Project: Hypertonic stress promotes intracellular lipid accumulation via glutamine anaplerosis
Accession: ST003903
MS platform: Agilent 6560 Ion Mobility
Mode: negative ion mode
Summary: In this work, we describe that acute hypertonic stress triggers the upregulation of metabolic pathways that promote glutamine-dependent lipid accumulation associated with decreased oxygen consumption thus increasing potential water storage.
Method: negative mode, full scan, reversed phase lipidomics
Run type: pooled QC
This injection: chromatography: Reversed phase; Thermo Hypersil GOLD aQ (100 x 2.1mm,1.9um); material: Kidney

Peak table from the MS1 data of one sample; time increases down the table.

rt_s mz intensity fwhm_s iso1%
910 1660.2884 1.4e4 10 99
910 889.8211 1.3e4 101 57
910 954.6363 1.2e4 19 -
910 155.0711 8.5e3 36 -
911 1634.2883 2.1e4 10 81
911 874.6646 2.0e4 7 -
911 929.6290 1.2e4 17 -
911 185.0815 7.6e3 11 -
913 848.6489 2.3e4 18 61
913 1579.2673 1.0e4 7 100
913 721.6696 8.9e3 16 -
913 806.7427 7.7e3 11 -
914 1647.3166 2.1e4 10 96
914 928.6262 2.0e4 18 -
914 728.6401 1.7e4 5 -
914 812.6161 1.5e4 11 52
914 993.6483 8.4e3 13 -
914 680.6207 8.1e3 6 -
915 771.6367 2.1e4 13 57
915 773.7377 1.6e4 26 57
915 535.5451 1.4e4 26 -
915 935.8264 7.6e3 22 -
916 874.6707 1.8e4 11 -
916 786.6039 1.2e4 5 -
918 1530.2152 9.7e3 6 96
918 975.8582 8.3e3 14 -
919 861.7887 1.8e4 29 -
919 1595.2764 1.5e4 9 107
919 863.7959 1.2e4 29 55
919 1556.2311 8.3e3 5 95
920 850.6012 1.7e4 6 59
920 817.7667 9.7e3 30 -
921 709.6101 2.1e4 9 46
921 682.5910 1.7e4 8 -
921 1404.2070 1.6e4 5 107
921 1505.2920 8.8e3 4 102
921 961.8547 7.8e3 16 -
922 1479.2766 1.3e4 6 101
922 1597.2880 1.0e4 11 -
922 862.7897 9.6e3 42 -
922 242.9879 9.1e3 9 -
922 371.0097 8.7e3 11 -
923 810.6346 2.1e4 14 50
923 718.6345 2.0e4 9 65
923 241.0075 1.2e4 22 -
923 849.7815 1.2e4 65 -
923 734.7087 1.1e4 26 -
923 129.0189 9.7e3 12 -
924 1572.2756 1.8e4 13 63
924 656.5747 1.6e4 6 -
924 1406.2183 1.5e4 7 76
924 1380.2043 1.2e4 4 -
925 1545.2551 1.5e4 14 85
925 819.7475 1.2e4 8 -
925 173.0450 9.1e3 14 -
926 869.6682 2.0e4 7 -
926 827.5985 1.7e4 4 -
926 852.6178 1.5e4 13 54
926 239.0588 1.4e4 5 -
927 1189.7641 1.0e4 27 72
927 833.7879 9.2e3 7 -
927 691.6594 9.1e3 20 -
928 764.7193 9.7e3 10 -
929 715.6958 1.3e4 8 -
929 703.6932 1.2e4 23 -
929 744.5555 8.4e3 15 -
930 789.7612 2.1e4 15 50
930 244.9855 1.2e4 9 -
930 367.0067 1.2e4 22 -
930 593.5829 8.6e3 27 -
931 296.9955 1.0e4 10 -
931 735.7108 8.7e3 5 -
932 843.5977 1.2e4 30 -
932 607.5999 9.7e3 28 -
932 292.9960 8.9e3 14 -
932 621.5831 8.8e3 9 -
932 947.8504 8.0e3 31 -
933 285.0006 1.3e4 45 -
933 882.7021 1.1e4 5 -
933 222.9983 7.6e3 8 -
934 549.5596 1.3e4 20 -
934 1061.0664 7.9e3 11 -
935 868.6065 2.1e4 13 55
935 669.6221 1.6e4 5 -
935 461.0179 1.2e4 23 -
935 721.6674 8.5e3 5 -
936 819.7740 2.2e4 11 58
936 369.0027 1.3e4 23 -
936 796.6218 1.3e4 7 75
936 421.0129 1.2e4 28 -
936 259.1181 7.7e3 8 -
938 770.6056 2.4e4 10 59
938 220.9847 7.7e3 9 -
939 706.6367 1.9e4 9 65
939 266.9993 1.1e4 20 -
939 219.0036 9.6e3 8 -
939 255.0031 9.4e3 15 -
940 383.0130 1.6e4 12 -
940 427.0146 1.3e4 92 -
940 581.0207 1.3e4 64 -
940 282.9982 1.2e4 13 -
940 337.0090 1.1e4 20 -
940 271.0047 8.9e3 12 -
940 1047.0606 8.4e3 12 -
941 830.5963 1.5e4 52 -
941 666.5091 1.3e4 111 -
942 731.7258 1.7e4 13 51
942 861.6869 1.5e4 11 -
942 411.0128 1.3e4 48 -
942 273.0101 1.3e4 43 -
942 695.0337 1.1e4 95 -
942 252.9905 1.1e4 33 -
942 798.6300 1.0e4 6 -
942 744.5546 9.4e3 6 -
942 797.6080 9.3e3 5 -
942 776.5470 8.8e3 16 -
943 375.0055 1.3e4 33 -
943 817.5947 1.2e4 24 -
944 772.6225 2.1e4 13 56
944 337.0000 1.4e4 20 -
944 379.0085 1.3e4 51 -
944 244.9930 1.3e4 6 -
944 901.6671 1.3e4 12 -
944 214.9956 9.8e3 17 -
945 345.0035 1.3e4 40 -
945 833.0503 1.1e4 39 -
946 652.6243 1.8e4 5 -
946 914.6657 1.2e4 10 -
946 806.6227 1.2e4 14 -
946 771.6345 9.9e3 5 -
946 186.9992 9.9e3 16 -
946 1007.0665 9.0e3 36 -
946 205.0066 8.0e3 12 -
946 1043.0664 8.0e3 12 -
947 461.0200 1.3e4 12 -
947 875.6590 1.1e4 7 -
947 1017.0644 9.3e3 6 -
947 1037.0682 8.1e3 30 -
948 761.7364 2.4e4 10 56
948 983.7308 1.6e4 8 -
948 926.7114 9.8e3 6 -
948 222.9990 8.7e3 6 -
949 1035.7626 1.3e4 12 88
949 162.9828 1.2e4 48 -
949 873.0535 1.0e4 95 -
949 311.0031 9.7e3 39 -
949 1039.0677 8.4e3 24 -
950 896.6733 1.9e4 32 64
950 254.9872 1.4e4 68 -
950 395.0076 1.4e4 41 -
950 283.0027 1.2e4 31 -
950 952.7356 9.9e3 6 -
950 251.0028 9.5e3 36 -
950 1061.0633 8.0e3 15 -
951 847.0519 1.3e4 47 -
951 294.9988 1.2e4 42 -
951 733.7252 1.0e4 9 -
951 744.9549 9.2e3 23 -
951 1041.0685 7.8e3 11 -
952 353.0076 1.4e4 58 -
952 451.0167 1.4e4 59 -
952 1194.9221 1.2e4 149 -
952 219.0033 8.6e3 13 -
952 1047.0615 8.3e3 13 -
952 1023.0653 8.0e3 19 -
952 1075.0625 7.6e3 21 -
953 817.7962 1.7e4 26 55
953 503.0204 1.3e4 61 -
953 1012.7706 1.3e4 11 72
953 815.7840 1.1e4 22 -
953 218.9877 1.0e4 21 -
953 1015.0639 9.3e3 40 -
953 1051.0651 8.2e3 19 -
953 1071.0687 7.8e3 12 -
954 814.6326 2.3e4 9 58
954 1191.7792 1.9e4 23 67
954 1165.7624 1.5e4 24 61
954 543.0257 1.3e4 45 -
954 719.0406 1.2e4 97 -
954 1081.0687 7.8e3 6 -
955 852.6155 1.6e4 6 -
955 1035.0660 8.6e3 27 -
956 938.6830 1.6e4 21 71
956 641.0332 1.3e4 48 -
956 493.0209 1.3e4 55 -
956 279.0019 1.1e4 51 -
956 1017.0662 9.5e3 6 -
956 265.0087 9.2e3 27 -
956 1019.0632 9.1e3 38 -
957 988.7685 1.5e4 12 -
957 337.0094 1.3e4 7 -
957 545.0218 1.3e4 100 -
957 266.9878 1.2e4 36 -
957 264.9911 1.1e4 46 -
957 369.0333 1.1e4 26 -
957 903.8247 1.1e4 102 -
957 861.0534 1.1e4 36 -
957 267.0053 1.1e4 36 -
957 905.8401 9.2e3 16 -
957 1009.0646 9.1e3 27 -
